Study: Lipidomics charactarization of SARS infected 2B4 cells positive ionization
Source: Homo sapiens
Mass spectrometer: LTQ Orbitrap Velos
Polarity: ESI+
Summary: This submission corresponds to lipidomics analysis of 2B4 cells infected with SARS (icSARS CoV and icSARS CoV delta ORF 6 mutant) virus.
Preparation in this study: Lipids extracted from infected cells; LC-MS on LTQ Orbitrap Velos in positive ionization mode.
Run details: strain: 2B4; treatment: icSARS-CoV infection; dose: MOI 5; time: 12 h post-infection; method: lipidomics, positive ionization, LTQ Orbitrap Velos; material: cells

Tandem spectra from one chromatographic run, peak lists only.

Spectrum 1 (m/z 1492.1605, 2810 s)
478.3987:1;706.7085:2;718.6022:77;719.6423:2;732.6886:26;734.7701:1;744.6109:37;745.7080:14;746.6339:36;747.6683:14;748.6464:36;758.7026:8;759.6560:3;760.6193:19;761.6381:4;762.6864:4;774.6373:100;775.3709:1;786.7421:2;788.6871:13;803.7625:1;901.6552:4;927.8254:2;928.7139:1;929.7506:3;931.7134:3;943.6926:1;957.7812:8;1433.1970:9

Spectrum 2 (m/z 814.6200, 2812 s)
184.0538:100;185.0346:22;186.0246:6;525.4132:1;529.3953:1;629.5969:15;673.5833:2;755.5504:4;771.5934:2

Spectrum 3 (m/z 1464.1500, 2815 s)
478.3615:1;690.6184:1;704.6545:2;718.6016:66;719.6110:54;720.6226:39;732.5656:11;733.6801:6;734.5908:6;744.6354:35;745.6128:59;746.6119:100;747.4827:1;748.3770:1;758.6417:5;759.6266:6;760.6512:15;831.7163:2;842.6968:1;869.8015:1;901.7690:5;902.6583:4;903.7620:3;927.6948:2;928.7369:3;929.7083:7;943.8101:2;1405.0750:11

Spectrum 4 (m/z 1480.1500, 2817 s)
479.4180:2;578.4303:2;706.5800:7;718.5876:51;719.6818:81;720.5999:55;732.6755:12;733.5596:10;734.5811:31;735.5884:18;736.6559:7;744.6581:11;745.7018:22;746.6175:42;747.7095:6;748.6940:13;749.7709:4;750.6660:2;759.7177:2;760.6141:59;761.5963:100;762.6010:55;763.5748:2;774.6353:21;775.6404:18;776.6356:11;788.8443:2;901.8610:5;903.7356:4;917.7891:3;918.8130:2;942.7898:2;943.6708:4;944.7439:7;945.7611:7;1421.0630:12

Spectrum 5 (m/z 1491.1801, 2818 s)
655.6104:1;717.6719:2;718.6956:1;719.7134:5;720.6222:3;733.6489:2;735.7870:1;744.6494:44;745.7643:61;746.7382:100;747.6703:70;748.3673:3;749.4026:1;758.7411:7;759.6420:14;760.7185:9;761.7025:8;771.6779:2;772.6782:9;773.6472:3;787.6903:2;869.5720:1;871.6968:1;927.8839:4;928.7831:7;929.8063:6;930.9114:2;1432.2010:9

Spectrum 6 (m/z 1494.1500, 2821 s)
718.7072:33;719.6358:58;720.6387:33;732.6154:11;733.7155:17;734.6741:85;735.7555:8;744.5775:9;745.6289:21;746.6368:74;747.6262:49;748.6377:75;749.5789:24;750.7065:15;758.7883:2;759.8433:9;760.5978:100;761.6738:19;762.7499:18;764.8035:3;774.6294:57;775.6451:62;776.7288:35;788.7859:7;789.7643:6;790.7673:5;804.7543:2;917.0122:3;917.7406:3;928.8625:2;929.8979:5;930.7010:4;958.6996:9;959.7687:4;1434.1510:3;1435.2567:21

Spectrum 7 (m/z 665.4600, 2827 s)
552.3918:6;553.3755:14;607.6230:2;608.5425:28;609.4196:100;610.1911:4

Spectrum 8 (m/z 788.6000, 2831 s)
184.0132:100;184.9902:22;186.0015:7;603.5500:18;647.5390:2;729.5082:3;745.5549:2

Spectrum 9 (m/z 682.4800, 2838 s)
256.1674:5;264.3127:63;283.1683:5;309.2532:5;333.1437:6;345.3068:27;382.2669:5;389.3585:5;495.4824:8;502.5941:100;504.5518:20;509.6134:4;520.4987:43;522.7144:10;528.4148:7;531.4722:6;535.5048:5;536.5350:62;541.5382:8;557.5128:9;558.5172:75;570.3248:8;582.6110:4;595.0153:6;605.4033:4;610.5804:5;622.5325:8;626.4338:9;640.3076:5;647.6315:14;652.0002:10;661.0119:11;664.6294:32;665.4836:74;673.5314:8;674.2117:13

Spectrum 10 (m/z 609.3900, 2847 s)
221.0125:2;266.9884:1;281.0329:2;355.0701:47;371.0950:3;496.2948:5;497.2870:9;551.5320:2;552.3755:24;553.3445:100;554.0514:4;577.1042:2;593.1089:1

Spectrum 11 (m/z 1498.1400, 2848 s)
367.3012:7;704.7085:11;706.8202:20;719.7426:10;721.7324:24;722.6939:21;737.6534:7;746.7003:13;747.5137:25;748.6512:34;749.6644:100;750.7336:55;751.6571:20;753.4471:7;761.7014:9;762.6805:18;763.7807:29;764.8597:33;765.6700:11;766.9534:16;774.7086:6;775.6899:7;777.7589:11;780.6967:33;789.9370:6;792.8336:20;794.7847:9;795.7523:5;835.8674:7;899.5400:11;920.8783:12;960.7958:13;976.9186:6;977.6979:16;978.7787:35;1439.3219:8

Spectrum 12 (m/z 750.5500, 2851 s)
184.0086:11;184.9836:6;186.0168:4;266.2986:3;292.3037:2;359.2113:13;361.2370:15;364.2377:100;365.1523:4;366.2791:1;387.2495:39;390.2604:65;391.1608:2;392.2498:42;392.9115:1;609.5186:13;663.4852:1;732.5360:30

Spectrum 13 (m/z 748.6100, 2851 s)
184.0200:100;184.9974:27;186.0094:11;364.2480:15;385.2433:6;607.6403:1;705.5355:3;730.5531:3

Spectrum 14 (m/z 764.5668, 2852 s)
184.0048:19;185.0268:7;186.0701:6;187.0041:2;280.3495:2;359.4078:2;361.2969:4;373.3159:6;378.2630:100;379.2317:3;387.2449:44;387.9393:2;392.2362:11;404.2984:13;406.3018:6;510.3561:2;524.3616:1;578.6709:1;579.5247:5;609.5858:1;623.5251:41;663.4590:10;664.5762:2;705.6308:1;721.5963:2;746.6789:20;764.5743:2

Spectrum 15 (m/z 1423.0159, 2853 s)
686.6518:4;691.4996:5;703.6624:47;704.6911:23;705.5884:65;717.8943:8;718.5508:14;720.6110:100;732.9540:9;733.8403:9;734.7423:24;745.7675:21;747.4420:14;761.8199:10;901.7479:51;902.7733:19;903.6487:55;1405.2086:14

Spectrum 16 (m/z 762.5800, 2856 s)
184.0363:100;185.0102:25;186.0049:11;378.2816:2;577.5587:1

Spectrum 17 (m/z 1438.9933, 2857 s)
510.6898:1;691.6197:3;692.8389:8;693.6311:3;706.7134:4;718.6570:51;719.6425:62;720.6479:71;721.5823:100;722.6116:2;732.6398:8;733.6471:24;734.6698:9;735.6331:16;746.6590:11;747.6805:8;760.6721:3;806.8055:1;901.7687:7;902.6832:8;903.7321:5;929.7832:3;1379.9692:3

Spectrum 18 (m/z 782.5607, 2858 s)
184.0764:78;341.3575:1;496.2856:1;599.5455:12;627.5734:100;628.2463:3;641.6041:37;723.5444:70;724.5075:3

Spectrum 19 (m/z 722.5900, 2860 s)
184.0125:100;184.9861:30;185.9936:12;359.2657:2;364.2344:4;607.4641:2;663.4672:32;664.0981:1;705.5206:1

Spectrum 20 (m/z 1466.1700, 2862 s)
706.5643:2;718.6737:5;719.6678:8;720.6479:95;721.6666:5;722.6570:3;732.6978:1;733.7328:1;734.6575:17;744.6819:2;745.7654:4;746.6727:100;747.6708:16;748.6841:8;760.6874:17;761.6772:2;762.7421:1;805.8094:1;831.7788:2;844.6683:1;902.9213:1;903.7417:7;929.7235:8;1407.1567:8

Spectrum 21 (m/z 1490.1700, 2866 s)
718.6129:8;719.6125:1;720.6746:7;732.6052:3;734.5684:1;744.6296:60;745.5970:4;746.6459:100;747.6280:2;758.6831:12;760.6333:13;770.6420:5;771.6994:1;772.6507:19;786.7698:2;831.8323:2;868.7168:1;870.8149:1;901.8082:1;927.6597:8;929.7937:6;1431.2078:6

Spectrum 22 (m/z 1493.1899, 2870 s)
720.6253:7;721.7292:6;732.5062:2;734.6345:1;745.7025:2;746.6600:99;747.6609:100;748.7296:3;760.6382:16;761.6593:15;772.7042:9;773.6763:9;774.6749:1;786.6938:1;787.7628:2;831.7556:1;832.8302:1;870.6364:1;929.7231:7;930.7246:9;1434.1975:8

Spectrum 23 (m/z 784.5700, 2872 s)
184.0197:100;184.9351:7;496.4117:1;599.5628:1;600.5607:3;601.5988:2;628.7227:1;629.5961:7;643.6884:3;659.5922:1;723.6516:2;724.5732:18;725.5622:15

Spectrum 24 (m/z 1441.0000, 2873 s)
720.5972:100;721.6226:96;722.6324:7;723.7536:2;734.6201:14;735.7015:15;805.7361:1;845.7096:1;903.6309:9;904.8256:7;1382.2618:7

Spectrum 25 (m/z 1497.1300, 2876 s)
703.6628:5;720.6180:26;721.5511:33;722.7544:32;723.6633:14;725.7120:4;734.7151:24;735.6582:26;736.7660:26;737.7717:5;746.9880:29;747.7100:44;748.7205:100;749.7457:76;750.7260:61;751.7255:14;760.7170:10;761.6631:32;762.7242:29;763.5546:24;764.7534:13;765.7294:4;773.9410:8;774.7954:14;775.6314:11;776.7700:15;777.6537:9;789.7352:9;790.8959:9;792.0612:7;794.7545:17;906.7330:6;932.8173:8;933.7579:4;959.7501:5;1438.1880:11

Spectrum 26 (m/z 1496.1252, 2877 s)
720.6768:18;721.7686:28;722.7374:22;723.7894:2;724.7054:2;734.7418:15;735.6672:27;736.5979:14;746.6923:28;747.7089:84;748.6703:100;749.7029:78;750.6703:19;751.4709:2;760.8481:16;761.6711:37;762.6654:35;763.8036:10;764.8112:2;774.7115:21;775.7325:22;776.6412:17;788.8246:3;789.7634:7;835.5411:3;845.7180:3;905.8125:3;930.8400:6;931.8351:6;932.8041:6;933.8213:6;944.8422:3;958.8389:2;959.7809:6;1436.1713:2;1437.2332:14

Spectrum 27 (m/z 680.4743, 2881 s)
169.2133:5;282.0740:7;341.7675:9;344.2224:8;365.2525:5;499.2548:10;535.6177:24;558.3783:6;623.5667:21;624.5058:53;662.5042:39;663.6064:100

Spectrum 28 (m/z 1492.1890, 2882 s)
720.6583:8;732.6211:1;734.7432:1;744.7253:1;746.0380:5;746.6658:100;747.6386:6;748.6561:1;759.7365:1;760.7493:16;772.7346:11;774.7811:1;786.7720:1;831.7408:1;870.6885:2;929.7461:9;1433.2922:5

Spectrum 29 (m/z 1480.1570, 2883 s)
719.7816:6;720.6325:100;721.6951:2;732.5419:2;733.5770:4;734.6348:34;746.6172:34;747.6322:4;748.6498:7;760.6145:75;761.5814:6;762.7366:2;774.6980:10;775.7635:1;845.7778:1;884.6757:2;903.6895:3;917.7606:4;943.6508:9;1421.2415:7

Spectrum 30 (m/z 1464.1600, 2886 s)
718.6062:60;720.5704:54;721.7350:1;732.6864:13;734.5908:5;744.6329:37;745.6392:4;746.6614:100;747.7401:2;758.6401:5;760.6766:13;761.7407:1;772.6984:1;803.6964:1;831.7737:2;901.7347:6;903.7976:3;927.8331:3;929.7102:5;943.6230:2;1405.1550:7

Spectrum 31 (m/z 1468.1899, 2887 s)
706.5955:1;720.6152:57;721.6284:91;722.6170:48;723.7979:1;734.6289:12;735.6357:14;736.6186:7;746.6436:50;747.6351:100;748.6146:59;749.5726:2;750.5300:1;760.6740:8;761.6270:15;762.7263:11;806.6885:1;807.7854:1;832.7528:2;833.7733:1;845.7821:1;871.7045:1;903.7930:4;904.6766:5;905.6835:6;929.8047:2;930.7190:9;931.7832:7;1408.2119:1;1409.2186:13

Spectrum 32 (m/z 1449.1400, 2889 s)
480.3792:1;604.7073:2;676.7111:1;685.7822:5;702.1971:1;703.6852:71;704.6193:2;705.6310:5;717.6543:7;718.7236:2;719.6133:6;728.7111:1;731.6320:5;742.7015:1;744.0643:1;744.7346:10;745.6838:5;746.6566:100;747.6553:8;759.5693:2;760.9152:6;772.8579:3;787.2229:1;830.5541:2;870.6283:3;871.8529:3;885.9637:3;886.7699:4;894.8597:4;927.7317:12;928.8452:2;929.7759:73;941.7969:1;943.3644:2;1390.1869:2

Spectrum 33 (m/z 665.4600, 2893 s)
384.1423:3;385.1455:2;439.1996:6;440.2037:20;441.2063:21;495.2621:13;496.2655:71;497.2686:100;552.3277:14;553.3309:34;609.3922:5

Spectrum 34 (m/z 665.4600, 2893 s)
552.3890:6;553.3683:12;607.5156:1;608.5319:24;609.4210:100;610.1886:4

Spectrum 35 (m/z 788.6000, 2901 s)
183.9856:100;184.9563:14;185.9489:4;603.5356:13;729.5245:1

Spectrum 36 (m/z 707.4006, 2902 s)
184.0312:99;185.0074:15;186.0097:2;237.1658:1;266.2795:3;267.3362:1;321.9813:29;333.3301:25;351.3395:100;368.3538:2;441.3443:1;561.5828:1;566.6172:5;583.5220:2;587.5500:3;609.5458:4;651.5206:2;688.5544:2;690.3229:73;691.0535:2

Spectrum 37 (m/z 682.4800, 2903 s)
264.3152:46;265.2013:3;266.3269:8;279.2973:9;280.3358:4;283.3093:8;309.3424:2;311.3336:12;379.4455:2;398.3774:3;415.2176:3;417.3011:3;441.2922:20;442.2762:27;461.1498:3;490.8143:3;502.5415:52;504.6631:9;520.5277:17;536.6174:5;538.5085:3;544.5774:3;546.7247:3;549.5392:3;556.2755:3;562.5653:100;584.5515:100;595.0720:4;608.4954:4;626.5139:20;646.6907:4;652.4220:2;664.6805:45;665.5751:39;673.4891:11;675.1718:2

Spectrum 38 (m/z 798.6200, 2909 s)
183.9940:100;184.9816:19;185.9666:4;414.2615:1;657.5583:6;664.5174:3;675.5675:2;739.4797:3;755.4882:16

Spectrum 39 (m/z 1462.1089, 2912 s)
308.0056:2;502.2794:2;505.3497:2;701.7024:4;703.6519:2;704.6122:2;706.6694:4;716.5756:28;717.5455:3;718.6470:91;719.5476:3;720.6947:17;730.7667:5;732.5419:10;734.7087:1;742.7283:8;744.6340:100;745.4182:4;746.6356:36;747.4578:2;758.7236:15;760.7561:5;770.8447:6;771.6953:4;772.8453:5;784.6881:5;804.5808:2;842.8408:3;883.7142:4;884.7401:5;901.7429:8;927.7612:2;1403.2118:14

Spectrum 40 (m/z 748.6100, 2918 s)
184.0008:100;184.9933:25;186.0099:9;364.2269:13;385.2164:5;730.4837:3
